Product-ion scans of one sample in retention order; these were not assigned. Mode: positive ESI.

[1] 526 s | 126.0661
VS (>50%): 126.0664
M (5-20%): 84.0437

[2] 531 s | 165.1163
VS (>50%): 124.0884
S (20-50%): 125.0754	84.0469
M (5-20%): 149.0560	123.0546

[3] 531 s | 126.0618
VS (>50%): 108.0437

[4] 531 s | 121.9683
VS (>50%): 121.9670
S (20-50%): 95.0607	81.0483

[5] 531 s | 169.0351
VS (>50%): 169.0330
S (20-50%): 152.0084	150.0861	128.0777	108.9993
M (5-20%): 152.8232	152.1127	151.0116

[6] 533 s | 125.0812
VS (>50%): 124.0863
M (5-20%): 125.0852
W (<5%): 125.0402	124.9282

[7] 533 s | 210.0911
VS (>50%): 168.0784	152.0066
S (20-50%): 150.0676
M (5-20%): 210.0882	201.0303	170.0193	169.0817	147.9490	127.0497

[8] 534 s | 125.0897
VS (>50%): 124.0866
S (20-50%): 125.0864
W (<5%): 125.1115	125.0307	124.0351

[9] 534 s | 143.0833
VS (>50%): 143.0799
S (20-50%): 121.9622	101.0723
M (5-20%): 99.0653

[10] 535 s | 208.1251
VS (>50%): 166.0972	165.1129
S (20-50%): 208.1256	168.0401	167.1272	149.0826	148.0849	125.0925	125.0663
M (5-20%): 168.0752

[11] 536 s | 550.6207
VS (>50%): 550.6288
M (5-20%): 369.3711	344.7655	233.1710	99.0834
W (<5%): 527.4086	337.1707	312.1322	298.3400	232.0693

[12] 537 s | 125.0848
VS (>50%): 125.0826
W (<5%): 79.9987

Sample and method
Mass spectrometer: maXis
Run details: run type: blank
Study: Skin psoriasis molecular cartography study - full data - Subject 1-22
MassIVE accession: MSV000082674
